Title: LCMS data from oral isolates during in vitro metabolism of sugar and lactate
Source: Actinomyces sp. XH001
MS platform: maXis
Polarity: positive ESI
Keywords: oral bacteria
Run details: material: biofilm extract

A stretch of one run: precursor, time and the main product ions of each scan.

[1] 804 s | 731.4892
687.443 100, 686.440 50, 688.444 29, 731.484 15, 729.589 14, 158.962 12
689.440 11, 150.126 11, 226.950 10, 728.458 9

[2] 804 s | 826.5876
164.142 100, 226.951 40, 161.108 14, 165.150 14, 85.103 11, 420.885 11
177.154 10, 823.561 10, 336.933 9, 823.727 9

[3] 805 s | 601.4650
601.466 100, 150.128 8, 135.001 7, 430.911 7, 226.967 5, 464.908 5
363.933 5, 432.885 5, 437.801 5, 599.384 5

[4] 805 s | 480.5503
480.551 100, 478.532 19, 226.953 17, 445.320 16, 413.334 15, 196.204 14
243.948 13, 190.918 12, 262.919 11, 268.296 11

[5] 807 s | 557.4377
557.437 100, 226.948 12, 216.098 9, 352.893 7, 216.927 7, 420.882 7
555.339 7, 200.952 6, 554.359 6, 282.276 6

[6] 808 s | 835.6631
173.078 100, 226.951 24, 835.673 22, 652.601 18, 653.597 16, 184.074 14
146.985 11, 174.078 10, 672.619 10, 158.959 9

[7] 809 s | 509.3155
509.315 100, 265.971 29, 492.549 20, 226.950 14, 252.890 14, 171.054 14
259.150 14, 261.134 13, 443.818 12, 439.289 12

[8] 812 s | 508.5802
508.582 100, 226.951 8, 441.296 7, 473.244 7, 244.934 7, 257.302 7
426.987 6, 308.893 6, 506.343 6, 493.564 6

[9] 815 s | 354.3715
354.373 100, 184.075 17, 264.266 11, 226.956 9, 116.106 8, 300.293 8
158.961 8, 352.189 8, 287.199 8, 335.330 7

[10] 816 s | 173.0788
173.078 100, 135.103 12, 145.074 11, 160.107 11, 134.938 9, 153.137 9
156.082 9, 158.097 8, 147.097 7

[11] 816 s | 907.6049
465.294 100, 466.302 54, 467.307 14, 226.948 11, 466.536 10, 907.613 9
388.852 7, 336.920 6, 777.596 6, 291.876 5

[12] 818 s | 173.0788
173.078 100, 130.082 8, 160.095 7, 159.090 6, 144.065 6, 146.085 5
131.064 3

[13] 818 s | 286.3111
286.310 100, 270.105 13, 284.287 13, 269.305 13, 243.882 12, 219.982 12
205.175 11, 239.184 11, 268.309 11, 284.336 11

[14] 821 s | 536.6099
536.607 100, 520.509 69, 264.269 35, 137.118 22, 282.280 22, 252.276 20
270.321 16, 128.074 15, 438.171 15, 492.574 14

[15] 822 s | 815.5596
150.127 100, 184.074 71, 815.552 38, 813.681 23, 226.951 16, 492.541 15
556.452 15, 151.130 13, 439.288 12, 775.544 12

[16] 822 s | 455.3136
455.314 100, 203.916 19, 155.074 16, 238.172 14, 149.061 12, 182.890 12
371.182 12, 323.260 12, 382.326 12, 413.277 12

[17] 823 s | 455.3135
455.312 100, 453.295 15, 186.183 12, 173.081 11, 413.261 11, 452.519 11
435.800 11, 439.276 10, 321.870 9, 190.130 9

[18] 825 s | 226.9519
158.964 100, 110.108 66, 139.988 66, 169.076 64, 185.200 64, 198.121 62
184.202 61, 184.990 60, 210.113 58, 194.085 57

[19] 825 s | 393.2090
393.209 100, 391.205 11, 158.964 10, 226.950 9, 184.073 7, 221.111 7
283.136 7, 378.143 7, 325.213 7, 376.168 5

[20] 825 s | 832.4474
226.951 100, 294.939 37, 158.965 27, 560.505 21, 173.078 18, 561.500 13
832.456 12, 459.189 12, 150.133 11, 675.590 11

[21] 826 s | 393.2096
393.212 100, 364.400 17, 226.949 17, 227.970 14, 266.958 12, 391.193 12
198.917 12, 158.966 11, 265.954 11, 302.885 10

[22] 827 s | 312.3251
312.323 100, 310.314 16, 284.098 12, 158.969 11, 226.953 11, 298.138 10
175.031 8, 168.033 7, 268.298 7, 200.867 6

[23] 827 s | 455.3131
455.312 100, 452.520 8, 252.868 3, 218.924 3, 453.385 3, 248.927 3
330.181 3, 453.526 3, 384.122 3, 449.386 3

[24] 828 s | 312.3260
312.323 100, 177.061 14, 167.110 11, 158.967 10, 256.268 10, 296.316 9
143.084 9, 243.946 9, 210.162 8, 310.164 7

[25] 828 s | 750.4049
709.375 100, 710.383 53, 711.379 48, 712.378 22, 694.340 11, 748.867 9
653.310 9, 711.460 9, 693.346 8, 750.395 7

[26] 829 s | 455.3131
455.311 100, 452.521 18, 252.883 7, 413.269 7, 414.266 6, 319.237 6
184.984 5, 419.340 5, 453.518 5, 184.886 5

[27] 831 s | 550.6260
550.627 100, 494.559 16, 531.356 9, 192.923 9, 217.108 9, 242.926 8
510.287 8, 446.278 8, 200.949 8, 548.561 8

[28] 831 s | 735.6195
735.624 100, 135.004 20, 243.076 16, 226.953 15, 732.820 14, 733.470 13
150.125 13, 217.102 13, 534.296 13, 693.879 13

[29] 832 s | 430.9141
226.950 100, 149.025 24, 259.131 18, 429.319 16, 362.908 13, 319.194 13
227.949 11, 364.977 11, 158.972 10, 184.981 10

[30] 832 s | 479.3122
479.314 100, 256.300 30, 217.108 23, 150.127 19, 312.082 19, 476.466 17
270.989 16, 226.957 16, 430.886 15, 257.295 15

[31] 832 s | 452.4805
452.481 100, 216.918 24, 316.013 21, 189.015 19, 175.954 19, 228.229 17
218.921 16, 260.949 15, 450.238 14, 450.369 14

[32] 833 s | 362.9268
158.964 100, 226.949 62, 296.977 12, 184.184 12, 282.975 10, 107.084 10
184.889 10, 219.210 10, 295.128 10, 331.321 10

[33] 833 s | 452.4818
452.477 100, 166.119 10, 226.956 9, 312.326 9, 95.096 9, 256.265 9
229.245 9, 327.334 7, 317.908 7, 329.180 7

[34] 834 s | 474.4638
474.461 100, 200.955 21, 336.926 17, 471.339 17, 337.827 16, 472.323 15
270.975 14, 472.479 14, 472.258 13, 150.125 12

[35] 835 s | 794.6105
794.610 100, 136.110 20, 150.131 16, 216.930 16, 135.105 13, 710.374 11
503.214 10, 576.926 10, 753.363 10, 217.099 10

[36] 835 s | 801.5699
801.573 100, 150.129 16, 135.003 11, 226.950 9, 433.344 6, 387.997 6
579.893 6, 135.107 6, 659.589 5, 797.712 5

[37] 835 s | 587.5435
587.547 100, 420.172 22, 585.467 19, 519.360 14, 391.979 14, 419.157 14
352.888 13, 250.248 13, 514.491 13, 107.970 13

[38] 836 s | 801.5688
801.568 100, 226.950 14, 430.910 12, 151.144 9, 217.099 8, 162.053 8
506.328 8, 342.312 8, 265.968 8, 549.483 7

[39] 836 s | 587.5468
587.544 100, 585.461 43, 576.826 21, 421.176 21, 585.521 21, 284.219 20
475.998 18, 352.901 17, 315.005 16, 253.993 16

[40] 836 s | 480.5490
480.549 100, 441.311 17, 226.965 11, 129.989 10, 312.091 10, 437.418 10
478.536 9, 280.290 8, 414.269 8, 325.228 8

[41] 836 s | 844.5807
844.571 100, 226.951 37, 469.335 21, 200.952 20, 184.111 19, 216.920 18
236.924 18, 556.873 18, 393.217 18, 558.846 17

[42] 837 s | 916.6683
469.331 100, 470.332 15, 226.950 15, 466.537 9, 329.176 8, 913.760 8
540.900 7, 462.695 7, 352.894 6, 151.131 6

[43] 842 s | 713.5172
713.516 100, 265.961 11, 647.556 8, 151.131 7, 158.967 6, 336.938 6
701.470 6, 157.088 6, 150.125 6, 671.629 6

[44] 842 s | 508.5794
469.328 100, 508.579 66, 470.331 21, 464.520 7, 226.946 6, 471.347 6
256.260 5, 506.552 5, 324.883 4, 492.580 4

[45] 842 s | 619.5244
173.079 100, 540.005 38, 477.983 26, 393.968 25, 475.995 23, 353.952 22
245.936 21, 174.081 20, 558.018 19, 617.447 18

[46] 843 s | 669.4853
669.486 100, 667.427 11, 667.779 10, 666.805 7, 666.908 7, 150.130 6
150.028 6, 667.563 6, 628.285 6, 523.536 6

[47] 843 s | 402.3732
402.372 100, 150.091 45, 105.069 18, 268.854 16, 265.961 15, 129.993 15
288.171 14, 173.075 13, 151.131 13, 214.946 13

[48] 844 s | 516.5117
516.512 100, 219.101 20, 272.094 19, 122.098 18, 478.981 17, 412.360 15
158.969 14, 252.887 14, 332.137 14, 338.032 13

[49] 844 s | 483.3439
483.342 100, 481.556 49, 480.546 18, 216.927 14, 226.246 14, 242.284 13
461.337 12, 481.316 11, 481.266 10, 244.912 10

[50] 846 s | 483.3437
483.345 100, 481.556 22, 480.553 10, 481.250 5, 211.008 5, 329.166 5
135.001 4, 215.136 4, 287.969 4, 265.961 4

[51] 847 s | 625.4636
622.030 100, 625.462 93, 623.024 44, 477.979 19, 413.977 15, 622.532 14
425.288 13, 421.908 13, 575.379 13, 331.969 12

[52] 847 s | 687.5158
619.529 100, 620.530 47, 685.435 32, 150.127 27, 270.973 19, 128.047 18
684.435 18, 430.098 17, 668.122 15, 243.939 15

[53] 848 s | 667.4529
150.126 100, 667.456 84, 664.668 76, 226.953 73, 532.849 67, 469.322 65
539.831 65, 494.865 64, 665.567 64, 665.686 62

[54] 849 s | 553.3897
550.627 100, 551.632 92, 553.392 81, 254.280 42, 313.182 18, 551.559 14
483.347 14, 264.264 11, 462.744 10, 314.195 9

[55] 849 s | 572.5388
572.541 100, 554.539 25, 512.469 22, 163.147 21, 105.076 18, 162.136 18
109.100 17, 147.112 16, 123.114 16, 569.498 16

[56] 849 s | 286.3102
286.309 100, 284.296 21, 239.144 19, 217.107 14, 162.997 13, 270.122 13
155.176 12, 158.967 12, 150.130 11, 271.133 11

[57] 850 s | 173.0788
173.079 100, 159.087 6, 134.098 4, 135.105 4, 100.077 3, 117.056 3
144.074 3

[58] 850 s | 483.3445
483.344 100, 480.550 26, 481.550 20, 329.166 4, 270.979 4, 330.189 3
449.694 3, 305.158 3, 184.971 3, 256.294 3

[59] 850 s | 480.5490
480.550 100, 217.105 10, 243.028 6, 478.489 6, 343.189 5, 344.931 5
254.288 5, 158.967 5, 197.989 5, 477.484 5

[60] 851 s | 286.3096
286.311 100, 218.920 19, 221.177 16, 150.123 15, 284.336 15, 242.157 15
257.104 13, 284.133 12, 284.287 12, 161.107 12
